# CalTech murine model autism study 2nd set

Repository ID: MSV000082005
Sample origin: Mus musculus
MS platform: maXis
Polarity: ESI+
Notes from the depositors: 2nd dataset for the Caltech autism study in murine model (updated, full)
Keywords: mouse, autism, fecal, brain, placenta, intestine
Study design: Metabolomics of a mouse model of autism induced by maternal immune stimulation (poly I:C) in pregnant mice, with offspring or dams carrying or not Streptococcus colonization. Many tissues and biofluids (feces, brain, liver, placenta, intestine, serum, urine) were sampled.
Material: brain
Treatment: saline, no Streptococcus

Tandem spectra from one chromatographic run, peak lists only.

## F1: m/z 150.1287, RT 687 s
{"masses": [114.0961, 122.0677, 135.1052, 150.1276], "heights": [43, 32, 37, 999]}

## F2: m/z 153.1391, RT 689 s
{"masses": [114.0579, 125.0861, 135.0258, 135.9304, 153.1390], "heights": [73, 58, 61, 58, 999]}

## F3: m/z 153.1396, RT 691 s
{"masses": [113.0730, 133.9774, 153.1396], "heights": [57, 73, 999]}

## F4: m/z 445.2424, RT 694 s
{"masses": [85.1015, 114.0364, 247.1272, 265.2758, 266.2508, 312.3174, 326.1216, 357.0145, 399.2320, 410.2607, 443.2160, 443.3026, 443.3358, 445.2445], "heights": [46, 65, 54, 116, 38, 49, 65, 57, 103, 95, 51, 168, 311, 999]}

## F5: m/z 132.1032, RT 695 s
{"masses": [86.0746, 86.0963, 87.0960, 97.0101, 98.0058, 102.8610, 109.0190, 109.9830, 110.0191, 111.0246, 115.9636, 118.0088, 120.0253, 121.9623, 124.9652, 132.1055], "heights": [169, 789, 153, 653, 258, 210, 338, 258, 226, 306, 427, 387, 459, 201, 185, 999]}

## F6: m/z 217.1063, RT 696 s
{"masses": [80.9444, 133.9322, 135.0842, 135.9241, 153.9378, 174.9572, 217.1066], "heights": [84, 187, 91, 88, 106, 132, 999]}

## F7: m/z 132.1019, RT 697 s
{"masses": [86.0944, 94.9427, 97.0078, 98.0079, 106.0156, 111.0206, 114.0547, 116.9739, 120.9089, 120.9516, 132.0991], "heights": [958, 206, 702, 999, 206, 784, 239, 190, 149, 157, 719]}

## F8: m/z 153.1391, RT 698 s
{"masses": [111.0204, 111.0770, 153.1405], "heights": [42, 58, 999]}

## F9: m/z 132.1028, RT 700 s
{"masses": [86.0811, 86.0982, 88.0057, 88.0476, 88.9997, 90.0565, 97.0102, 106.0156, 111.0217, 112.0201, 116.9731, 118.0258, 120.0257, 121.0239, 121.9668, 123.9633, 126.9695, 132.1057], "heights": [149, 196, 160, 160, 88, 98, 999, 360, 319, 324, 206, 232, 268, 175, 324, 129, 98, 536]}

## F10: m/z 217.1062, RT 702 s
{"masses": [80.9488, 102.9403, 133.9330, 135.9271, 153.9435, 170.0475, 174.9519, 192.9524, 192.9715, 200.1454, 217.1072], "heights": [216, 100, 158, 66, 83, 75, 46, 95, 108, 104, 999]}

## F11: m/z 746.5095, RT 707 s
{"masses": [120.9656, 121.1015, 147.1167, 164.0074, 176.9945, 184.0742, 464.2207, 583.5052, 601.5172, 602.5203, 603.5224, 609.5151, 703.4694, 704.4813, 705.4799, 743.5588, 744.5608, 746.5054], "heights": [79, 82, 95, 111, 112, 999, 89, 99, 202, 226, 79, 242, 351, 197, 105, 127, 81, 955]}

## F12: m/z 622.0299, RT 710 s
{"masses": [87.0439, 117.0900, 244.9171, 245.9323, 270.1098, 292.9138, 333.9538, 393.9748, 413.9781, 475.2848, 540.0079, 558.0015, 573.3523, 619.2995, 619.3705, 619.5060, 620.3616, 622.0281], "heights": [88, 55, 50, 42, 59, 48, 76, 71, 50, 46, 81, 48, 43, 62, 415, 62, 108, 999]}

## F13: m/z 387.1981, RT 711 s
{"masses": [116.9613, 138.0531, 173.0788, 283.1498, 299.1437, 305.1522, 311.0052, 328.8810, 329.1302, 338.3408, 340.3488, 341.1968, 343.9950, 364.7927, 385.1510, 385.2595, 385.2885, 387.2002], "heights": [40, 67, 82, 72, 62, 45, 35, 40, 47, 50, 40, 90, 42, 52, 52, 132, 214, 999]}

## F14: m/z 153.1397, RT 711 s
{"masses": [120.9661, 121.0230, 153.1383], "heights": [66, 58, 999]}

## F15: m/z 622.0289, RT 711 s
{"masses": [81.0305, 101.0965, 258.1761, 274.9275, 290.9294, 300.3218, 331.9558, 352.0368, 354.2321, 393.8607, 414.0052, 510.3379, 515.3109, 540.0070, 573.3729, 619.3705, 620.3659, 622.0286], "heights": [58, 43, 67, 45, 77, 43, 64, 71, 60, 47, 43, 45, 64, 71, 61, 536, 261, 999]}

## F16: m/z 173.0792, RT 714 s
{"masses": [131.9290, 132.0505, 151.9432, 157.9733, 173.0775], "heights": [142, 75, 62, 87, 999]}

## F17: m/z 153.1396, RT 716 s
{"masses": [76.9795, 110.0719, 132.9603, 135.0383, 137.0902, 153.1405], "heights": [61, 77, 53, 59, 64, 999]}

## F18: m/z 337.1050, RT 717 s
{"masses": [143.8688, 184.8917, 211.0550, 223.0771, 229.2190, 288.1612, 296.3337, 308.8949, 317.0166, 317.1395, 319.2271, 335.2182, 335.2701, 335.3065, 337.1075], "heights": [87, 120, 116, 124, 70, 74, 87, 103, 149, 95, 58, 235, 87, 120, 999]}

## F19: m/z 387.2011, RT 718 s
{"masses": [80.9440, 184.8862, 220.8411, 251.1699, 255.2725, 334.1376, 343.2668, 356.2147, 368.3433, 385.2274, 385.2599, 385.2872, 387.2002], "heights": [70, 51, 48, 41, 34, 67, 79, 84, 48, 43, 282, 178, 999]}

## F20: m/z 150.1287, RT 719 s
{"masses": [109.0750, 116.9687, 150.1259], "heights": [61, 53, 999]}

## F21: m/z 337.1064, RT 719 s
{"masses": [80.9471, 99.0803, 138.0565, 169.0186, 181.0508, 235.1326, 241.0719, 277.1353, 300.8121, 329.9760, 331.9603, 335.1550, 335.1889, 335.2188, 335.2539, 337.1056], "heights": [124, 138, 124, 93, 129, 115, 80, 107, 89, 80, 80, 53, 262, 142, 89, 999]}

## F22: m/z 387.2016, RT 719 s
{"masses": [115.9680, 132.0087, 170.0101, 184.8893, 238.9785, 250.2513, 304.0355, 366.9932, 367.2622, 370.2900, 379.9572, 385.0943, 385.1957, 385.2509, 385.2942, 387.2013], "heights": [110, 82, 65, 48, 110, 62, 41, 62, 65, 89, 79, 117, 103, 384, 388, 999]}

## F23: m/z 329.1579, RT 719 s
{"masses": [90.0588, 90.9798, 93.0713, 142.0593, 149.1318, 195.8678, 203.0695, 245.0715, 245.8539, 265.8978, 272.1047, 279.9040, 282.8959, 304.9167, 327.0659, 327.2209, 327.2964, 329.1597], "heights": [146, 119, 172, 190, 128, 84, 80, 102, 124, 133, 88, 124, 128, 75, 80, 110, 146, 999]}

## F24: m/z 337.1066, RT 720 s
{"masses": [80.0489, 100.0620, 138.0288, 188.1420, 189.0054, 208.8710, 225.0376, 233.1205, 247.0922, 295.0453, 317.0003, 320.0426, 335.0846, 335.1227, 335.2208, 335.3090, 337.1049], "heights": [105, 121, 56, 99, 71, 133, 62, 71, 59, 152, 71, 81, 71, 87, 93, 50, 999]}

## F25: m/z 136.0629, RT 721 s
{"masses": [119.0355, 120.0469, 136.0626], "heights": [116, 64, 999]}

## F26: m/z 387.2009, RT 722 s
{"masses": [80.9343, 176.9586, 199.0648, 241.1045, 339.3298, 341.1946, 385.2218, 385.2607, 385.2972, 387.2012], "heights": [64, 107, 64, 31, 62, 45, 296, 384, 250, 999]}

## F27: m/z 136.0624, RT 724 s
{"masses": [135.0011, 135.0602, 135.0880, 135.9597, 136.0251, 136.0617, 136.1099], "heights": [98, 102, 51, 86, 157, 999, 266]}

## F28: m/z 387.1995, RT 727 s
{"masses": [198.0844, 239.7932, 284.1611, 310.0972, 341.1935, 354.2335, 385.2238, 385.2619, 385.2889, 387.2013], "heights": [55, 72, 59, 82, 69, 57, 169, 235, 317, 999]}

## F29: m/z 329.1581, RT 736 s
{"masses": [80.9455, 90.9757, 117.9613, 118.9662, 147.0855, 220.8651, 221.8743, 234.8705, 240.8759, 263.8926, 264.8396, 281.8957, 282.9025, 283.9024, 286.9067, 289.1558, 327.2534, 329.1614], "heights": [65, 78, 55, 82, 85, 89, 44, 65, 65, 75, 65, 191, 61, 177, 75, 82, 65, 999]}

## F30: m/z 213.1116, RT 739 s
{"masses": [80.9450, 130.0864, 131.0876, 167.0871, 170.1905, 173.1116, 195.1253, 197.0938, 213.1110], "heights": [45, 253, 54, 52, 64, 64, 47, 78, 999]}
